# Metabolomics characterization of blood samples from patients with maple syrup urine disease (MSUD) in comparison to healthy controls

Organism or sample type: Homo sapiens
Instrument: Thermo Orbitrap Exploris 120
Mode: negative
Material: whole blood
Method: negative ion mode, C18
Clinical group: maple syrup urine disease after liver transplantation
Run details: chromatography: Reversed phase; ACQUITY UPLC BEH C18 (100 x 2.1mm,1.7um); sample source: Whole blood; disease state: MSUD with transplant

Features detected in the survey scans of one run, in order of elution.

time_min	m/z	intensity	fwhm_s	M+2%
2.86	360.261	4.9e4	6	-
2.86	853.579	7.8e4	9	-
2.86	822.529	7.0e4	9	-
2.86	866.592	6.1e5	10	-
2.86	443.248	5.9e4	4	-
2.86	103.040	4.4e4	4	-
2.87	259.999	2.0e5	35	-
2.87	505.333	1.4e5	4	-
2.87	411.384	1.1e5	3	-
2.87	255.241	6.1e4	2	-
2.87	407.301	9.0e4	23	-
2.87	171.030	6.0e4	5	-
2.87	116.934	4.8e4	15	-
2.88	80.917	6.9e5	2	-
2.88	519.348	6.8e5	6	9
2.88	922.579	1.3e5	8	-
2.88	867.595	3.2e5	10	-
2.88	79.614	1.3e5	12	-
2.88	450.316	4.7e4	4	-
2.88	145.051	4.1e4	5	-
2.89	911.565	4.1e4	6	-
2.89	255.224	7.9e4	9	-
2.89	411.348	5.9e4	7	-
2.89	720.615	4.7e4	5	-
2.90	93.021	2.9e5	150	-
2.90	557.458	1.5e5	5	-
2.90	165.041	1.2e5	7	-
2.90	852.576	1.2e5	9	-
2.90	85.029	9.1e4	6	-
2.90	213.186	4.8e4	21	-
2.90	215.093	4.1e4	2	-
2.90	78.919	7.4e5	6	-
2.90	844.554	1.1e5	9	-
2.90	509.331	8.1e4	4	-
2.90	117.021	5.4e4	17	-
2.90	561.380	5.2e4	3	-
2.90	181.072	4.5e4	8	-
2.90	850.634	4.4e4	3	-
2.91	93.398	1.8e5	8	-
2.91	886.674	5.1e4	2	-
2.91	868.534	4.6e4	9	-
2.91	287.994	3.6e5	83	-
2.91	697.481	1.8e5	7	-
2.91	98.395	8.2e4	8	-
2.91	845.675	6.5e4	5	-
2.91	446.331	5.9e4	5	-
2.91	159.066	5.1e4	10	-
2.91	79.726	4.8e4	13	-
2.91	341.109	4.8e4	20	-
2.91	852.611	9.9e4	9	-
2.91	284.263	6.1e4	3	-
2.91	506.336	5.6e4	8	-
2.91	92.013	4.6e4	1	-
2.91	690.507	4.5e4	9	-
2.91	917.540	4.1e4	2	-
2.92	749.572	1.0e5	8	-
2.92	93.509	8.2e4	8	-
2.92	923.582	7.5e4	11	-
2.92	558.461	6.5e4	9	-
2.92	417.211	6.3e4	4	-
2.92	887.556	3.9e5	9	-
2.92	115.021	1.5e5	31	-
2.92	816.533	7.2e4	10	-
2.92	525.380	6.8e4	5	-
2.92	735.566	6.1e4	8	-
2.92	240.059	4.3e4	8	-
2.93	842.582	6.9e5	9	-
2.93	387.327	5.8e4	5	-
2.93	752.487	4.1e4	3	-
2.93	843.551	1.4e5	9	-
2.93	382.377	7.4e4	3	-
2.93	698.485	6.8e4	10	-
2.93	255.241	6.1e4	4	-
2.93	205.087	4.4e4	5	-
2.93	828.482	4.2e4	3	-
2.93	103.040	4.2e4	5	-
2.94	239.060	2.6e5	14	-
2.94	467.311	7.6e4	4	-
2.94	114.024	6.1e4	22	-
2.94	201.958	5.3e4	14	-
2.94	223.028	1.4e5	9	-
2.94	842.519	1.4e5	14	-
2.94	133.031	1.3e5	26	-
2.94	848.586	1.3e5	12	-
2.94	147.947	5.5e4	15	-
2.94	845.557	4.4e4	6	-
2.95	381.374	2.2e5	10	-
2.95	920.632	8.0e4	10	-
2.95	771.575	7.2e4	19	-
2.95	908.563	6.5e4	8	-
2.95	380.257	4.6e4	2	-
2.95	913.598	4.5e4	8	-
2.95	461.364	6.2e4	6	-
2.95	829.570	6.0e4	8	-
2.95	773.533	5.7e4	6	-
2.95	529.463	4.4e4	7	-
2.95	68.996	4.3e4	3	-
2.95	156.991	4.6e5	11	-
2.95	734.554	7.3e4	8	-
2.95	596.545	6.7e4	10	-
2.95	773.581	6.7e4	8	-
2.95	312.226	5.2e4	10	-
2.95	146.962	4.3e4	4	-
2.96	748.569	3.6e5	8	-
2.96	522.323	4.4e4	7	-
2.96	798.528	2.0e5	15	-
2.96	199.170	6.9e4	58	-
2.96	174.002	5.5e4	10	-
2.96	288.995	4.4e4	10	-
2.96	917.540	4.1e4	1	-
2.97	311.223	2.2e5	13	-
2.97	733.550	1.6e5	8	-
2.97	793.558	5.0e4	14	-
2.97	772.530	1.2e5	8	-
2.97	843.522	6.7e4	15	-
2.97	255.226	5.6e4	2	-
2.98	105.017	6.4e5	1	-
2.98	595.542	1.5e5	11	-
2.98	801.503	4.3e4	7	-
2.98	219.030	4.2e4	4	-
2.99	78.919	7.0e5	2	-
2.99	677.488	4.6e4	3	-
2.99	492.346	4.4e4	4	-
2.99	921.636	4.3e4	9	-
2.99	746.513	3.2e5	9	-
2.99	745.559	3.0e5	18	-
2.99	82.057	1.1e5	8	-
2.99	820.512	7.7e4	9	-
2.99	741.517	6.7e4	8	-
2.99	804.519	6.5e4	6	-
2.99	690.605	5.7e4	13	-
2.99	86.285	5.0e4	14	-
2.99	703.503	4.8e4	4	-
2.99	82.168	4.5e4	7	-
2.99	201.113	4.1e4	5	-
3.00	134.895	3.7e5	5	-
3.00	778.503	9.0e4	11	-
3.00	187.134	5.5e4	12	-
3.00	598.517	5.4e4	6	-
3.00	763.533	4.6e4	10	-
3.00	450.316	4.2e4	6	-
3.00	491.360	2.6e5	60	-
3.00	842.647	5.7e4	10	-
3.00	839.556	4.5e4	8	-
3.00	834.586	6.5e4	7	-
3.00	739.551	4.7e4	10	-
3.00	806.534	4.1e4	6	-
3.01	408.279	4.4e4	6	-
3.01	87.617	4.1e4	10	-
3.01	158.989	4.8e4	11	-
3.02	90.059	4.2e5	2	-
3.02	146.966	2.6e5	12	-
3.02	762.529	9.6e4	11	-
3.02	515.390	8.5e4	8	-
3.02	185.118	5.8e4	45	-
3.02	581.527	4.6e4	8	-
3.02	255.226	6.4e4	3	-
3.02	821.515	6.2e4	7	-
3.02	822.613	5.9e4	9	-
3.02	162.030	4.9e4	10	-
3.02	846.678	4.5e4	9	-
3.03	841.644	8.5e4	13	-
3.03	814.542	8.0e4	6	-
3.03	876.596	7.1e4	10	-
3.03	119.024	4.4e4	9	-
3.03	722.631	2.9e5	10	-
3.03	165.041	9.2e4	3	-
3.03	756.542	7.1e4	7	-
3.03	150.002	5.1e4	6	-
3.03	675.186	4.7e4	3	-
3.03	403.306	4.2e4	3	-
3.04	134.895	5.5e5	2	-
3.04	867.660	9.2e4	13	-
3.04	833.575	8.5e4	5	-
3.04	283.275	6.0e4	3	-
3.04	876.481	4.6e4	4	-
3.04	850.469	5.0e4	11	-
3.04	804.519	5.0e4	2	-
3.04	411.348	4.6e4	2	-
3.05	161.914	1.2e5	6	-
3.05	744.556	5.4e5	19	-
3.05	90.059	4.8e5	6	-
3.05	813.539	3.8e5	8	-
3.05	871.627	3.7e5	12	-
3.05	90.171	2.0e5	8	-
3.05	725.605	1.6e5	6	-
3.05	723.634	1.5e5	9	-
3.05	479.320	1.3e5	4	-
3.05	856.607	1.2e5	10	-
3.05	845.674	9.0e4	12	-
3.05	851.527	6.8e4	5	-
3.05	555.463	6.6e4	8	-
3.05	868.663	6.2e4	16	-
3.05	503.355	5.7e4	3	-
3.05	299.149	4.6e4	18	-
3.05	90.282	4.4e4	5	-
3.05	136.892	2.0e5	10	-
3.05	832.571	1.5e5	4	-
3.05	135.895	7.7e4	9	-
3.05	204.942	7.4e4	11	-
